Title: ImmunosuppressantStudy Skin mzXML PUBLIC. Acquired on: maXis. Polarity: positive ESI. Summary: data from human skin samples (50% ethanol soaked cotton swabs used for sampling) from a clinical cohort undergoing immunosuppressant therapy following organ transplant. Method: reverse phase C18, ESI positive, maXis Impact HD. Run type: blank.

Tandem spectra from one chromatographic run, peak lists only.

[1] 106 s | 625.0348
m/z: 623.0307 622.0276 558.0134 541.0079 540.0069 477.9907 475.9904 455.9887 415.9710 413.9761 393.9745 351.9577 331.9529 290.9256 269.9355 245.9403
Relative: 41 100 5 4 13 8 3 4 4 3 5 4 3 2 2 2

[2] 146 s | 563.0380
m/z: 364.0057 363.0096 344.9999 328.9801 326.9910 311.0221 308.9825 295.1230 295.0099 294.0157 293.1386 293.0133 271.0334 156.0124 137.0003 108.0444
Relative: 2 5 4 3 2 10 3 3 11 12 2 100 5 6 2 3

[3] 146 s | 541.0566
m/z: 273.0282 272.0318 271.0317 158.0076 157.0149 156.0117 116.0282 108.0438
Relative: 5 5 66 7 8 100 2 15

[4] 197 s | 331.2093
m/z: 331.2091 329.1984 320.9038 304.1963 229.0489 201.0801 103.0487 97.9936
Relative: 100 16 9 8 9 8 9 8

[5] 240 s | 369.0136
m/z: 350.0400 348.1015 312.1034 309.1673 306.9503 300.0114 257.9738 248.9762 197.0839 168.1011 168.0602 168.0111 166.0816 165.0796 165.0578 133.0906 133.0688 125.0831
Relative: 8 8 10 7 7 8 9 8 7 7 10 9 18 100 8 19 8 8

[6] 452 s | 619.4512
m/z: 559.0265 558.0175 541.0026 540.0013 477.9908 475.9963 475.9640 457.9806 455.9859 415.9746 413.9817 395.9734 393.9721 349.9605 331.9516 312.2970 311.9440 289.9391 288.7774 274.9312 130.0083 125.9914
Relative: 16 68 16 100 62 40 14 16 35 21 21 20 27 17 28 16 14 15 15 17 14 13

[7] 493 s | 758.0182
m/z: 758.0181 721.0068 619.5082 561.3579 485.3010 327.1986 327.1446 311.2940 311.1684 284.2710 283.2659 255.1637 221.1405 185.0773 184.0727 178.0934 177.1113 157.1224 133.0849 117.0901 95.0796 89.0591
Relative: 100 13 14 18 16 17 13 45 14 16 14 20 21 18 61 14 16 13 32 44 13 14

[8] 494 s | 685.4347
m/z: 685.4327 682.5729 649.3664 625.3858 595.3519 497.1827 485.3165 430.2924 339.3259 312.2961 311.2932 306.1618 297.2447 283.2648 283.1770 232.1273 206.0922 181.0501 163.1095 89.0768 85.0760 80.0533
Relative: 100 9 8 10 8 9 9 8 8 8 29 8 9 11 10 8 10 9 9 8 9 10

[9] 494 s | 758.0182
m/z: 758.0189 756.5045 756.3480 736.4521 693.3911 505.3348 455.2923 333.1895 311.2924 284.2646 283.2625 283.1773 235.9631 221.1441 209.9642 184.0739 177.1154 175.1295 166.0886 157.0934 133.0831 89.0586
Relative: 89 37 23 19 21 24 19 24 100 23 98 23 19 21 18 72 26 21 19 21 30 38

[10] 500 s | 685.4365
m/z: 685.4379 683.5989 666.7723 665.4969 656.4349 611.3328 544.3845 543.3024 516.9129 477.1282 455.2525 429.1866 311.2929 283.2617 277.1111 265.1497 221.1454 212.9672 157.1214 136.1023 133.0887 123.0470
Relative: 100 9 9 8 10 9 8 9 8 10 10 9 15 20 9 10 12 10 7 9 12 10

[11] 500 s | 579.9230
m/z: 544.3705 543.4115 518.0495 430.2805 407.3060 279.1170 233.0295 178.9050 170.0307 115.0755 87.0455
Relative: 62 44 100 78 62 64 62 68 80 66 62

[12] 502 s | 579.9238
m/z: 563.3674 505.3329 485.3333 389.2444 321.9249 311.2129 311.1494 295.1951 283.2638 273.1622 263.9608 203.0674 195.9670 184.8884 173.1531 118.0964 117.0873 115.1082 99.1106
Relative: 52 100 48 46 52 44 34 90 36 57 51 51 64 36 49 39 82 52 66

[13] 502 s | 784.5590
m/z: 719.4890 603.8513 488.3328 487.3431 429.2870 389.2504 377.2290 333.1897 313.2027 312.3121 312.2831 311.2945 283.2660 254.1404 233.1797 232.1277 215.1396 184.0736 184.0313 175.1309 166.0936 117.0921
Relative: 21 24 19 22 25 28 26 22 29 19 28 100 54 22 33 18 18 47 33 40 20 30

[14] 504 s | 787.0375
m/z: 787.0361 785.5220 785.3847 775.4988 770.6866 737.4919 686.2249 632.8632 441.1960 368.9094 311.2955 291.2157 283.2633 279.8192 247.0132 213.0775 186.1238 184.0737 177.1160 124.0847 115.0710 87.0454
Relative: 100 31 14 12 12 15 12 15 12 17 41 13 57 12 12 12 12 25 20 14 14 19

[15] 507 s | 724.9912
m/z: 663.4582 649.4161 648.4228 641.9380 533.3526 517.1115 446.2760 429.2761 421.2392 342.1911 341.1956 330.9375 311.2939 309.2673 291.3108 283.2649 261.1698 233.1731 203.1257 166.0910 149.0836 87.0439
Relative: 32 35 32 32 35 35 35 42 32 34 59 31 68 34 32 100 59 50 51 32 36 83

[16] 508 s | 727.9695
m/z: 727.9730 726.1650 725.8177 725.4866 705.7999 704.4647 690.4255 635.3806 475.2915 312.2922 311.2928 295.8981 284.2621 283.2639 254.1436 237.0102 233.1387 210.1227 200.1266 163.1094 102.0705 87.9806
Relative: 100 22 15 16 16 18 15 16 22 14 42 15 20 22 15 15 16 16 15 15 16 16

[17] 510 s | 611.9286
m/z: 611.9283 609.3991 447.7118 446.3602 430.9991 415.4077 411.3720 337.2967 321.2106 313.9004 312.2151 311.2968 311.2155 233.1539 196.1434 195.9650 152.0100 135.1143 115.1159 101.0751
Relative: 100 7 9 11 10 12 6 13 9 9 10 8 17 10 11 10 10 9 9 11

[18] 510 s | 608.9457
m/z: 594.9107 543.3909 503.3792 487.3167 448.3911 429.2859 381.1851 371.2479 368.9443 349.1842 341.1927 296.1132 278.2328 233.1786 231.1978 213.1039 189.1472 184.8845 174.1558 173.1573 139.1461 137.0659
Relative: 52 66 42 39 54 59 49 34 55 45 34 42 44 46 87 42 48 76 49 100 44 49

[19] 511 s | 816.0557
m/z: 816.0630 814.5504 785.9218 564.3929 530.8422 487.3286 469.2789 459.1873 448.3152 389.2505 377.2137 371.2335 312.3011 311.2905 284.2632 283.2612 267.1544 263.1367 233.1737 212.0674 193.1432 175.1311
Relative: 100 7 8 8 11 11 7 8 7 8 7 8 10 9 14 11 8 8 10 8 8 9

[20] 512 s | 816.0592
m/z: 816.0615 561.4006 505.3381 487.3281 389.2534 371.2430 337.2291 312.2963 311.2917 283.2647 273.2034 255.1566 237.1271 234.1730 233.1801 215.1525 197.1183 175.1318 139.0783 123.1199 123.0780 117.0923
Relative: 100 11 20 12 11 12 11 16 33 26 12 16 13 12 21 13 11 36 14 11 13 27

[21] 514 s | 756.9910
m/z: 756.9919 744.3416 707.4591 613.4419 534.3392 417.2772 381.1149 314.2994 312.2991 311.2928 287.0037 230.1534 221.1437 203.1318 201.1306 200.1215 184.0700 178.1121 144.0802 89.0581 88.0498 87.0447
Relative: 100 6 7 6 6 5 5 6 6 13 5 6 6 5 6 6 9 5 6 9 5 15

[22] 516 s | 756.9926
m/z: 756.9940 754.8277 740.1638 734.4662 649.4073 631.4066 475.2947 416.2851 357.8651 341.1920 335.7115 317.8824 316.1981 311.2945 236.1466 209.1281 200.1202 184.0740 135.1190 102.0686 88.0447 87.0443
Relative: 100 8 8 9 16 9 8 9 10 16 10 10 9 21 8 9 10 30 8 9 8 15

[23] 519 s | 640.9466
m/z: 640.9459 639.4411 563.3882 445.3159 429.2807 388.2780 356.9976 311.2902 311.2129 300.8918 295.8953 284.2720 281.0999 274.0299 255.2353 255.1224 192.0761 173.1505
Relative: 100 5 6 8 7 6 5 8 8 6 4 7 7 6 4 6 6 6

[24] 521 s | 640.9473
m/z: 640.9476 638.3926 621.3973 485.3555 463.3656 431.0374 427.2949 399.8568 369.2647 312.2304 311.2916 311.2178 275.1982 231.2211 211.1229 200.9503 184.8915 173.1524 170.0307 119.0854 115.1071 113.0994
Relative: 100 4 6 5 4 4 5 4 5 4 4 6 4 4 5 4 4 14 5 5 4 5

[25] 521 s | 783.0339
m/z: 657.8182 548.8214 457.2704 417.2491 399.2358 377.2074 360.2064 359.2017 354.9382 311.2968 287.6822 261.1719 242.8465 233.1717 216.9027 204.1325 203.1289 184.0688 175.1316 157.1201 117.0909 87.0439
Relative: 34 28 27 49 36 40 30 37 27 96 27 39 32 46 31 40 86 37 36 44 64 100

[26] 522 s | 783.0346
m/z: 783.0266 765.4941 725.5068 587.4253 573.3575 516.3224 499.2639 475.2876 457.2767 386.9651 377.2153 359.2044 341.2039 312.2945 311.2966 309.2793 261.1696 234.1788 203.1263 175.1359 117.0880 87.0440
Relative: 30 33 26 28 26 22 23 34 26 25 25 29 28 26 82 37 26 26 70 39 27 100

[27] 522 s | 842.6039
m/z: 733.9688 726.9504 679.4504 572.5057 560.5143 505.3360 503.3302 389.2508 387.2786 349.2592 331.2076 329.0353 313.1902 311.2955 307.1911 291.2204 233.1755 222.1316 215.1249 183.1061 175.1346 117.0903
Relative: 18 27 20 20 37 18 21 30 20 17 26 18 29 18 18 30 100 17 17 22 53 56

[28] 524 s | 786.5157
m/z: 786.5213 784.8436 783.8676 783.5184 765.5034 744.4661 631.4061 559.5231 417.2451 399.2334 359.0241 341.2024 312.2946 311.2874 303.1587 245.1326 203.1263 188.1745 188.1141 144.0753 117.1116 87.0429
Relative: 100 40 27 24 29 25 23 24 24 24 25 38 24 25 23 38 42 22 26 25 23 30

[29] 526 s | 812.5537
m/z: 810.6810 810.2136 561.5274 475.2947 415.1724 355.2795 341.1921 321.2535 311.2921 309.2801 290.9542 285.2788 267.1537 261.1674 233.1704 203.1277 200.1239 175.1334 151.1544 145.0834 111.0837 87.0440
Relative: 42 37 32 42 32 34 32 34 88 60 32 45 39 35 40 38 32 34 36 35 32 100

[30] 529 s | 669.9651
m/z: 669.9655 667.7946 667.4070 620.0487 389.2617 387.2765 371.2382 318.2089 311.2951 291.2361 284.2600 283.2655 233.1732 231.1919 211.0186 184.8874 184.0772 173.1536 167.1089 162.0303 149.1412 117.0944
Relative: 100 4 6 6 6 4 6 5 10 5 6 5 5 6 5 4 5 6 4 5 5 5
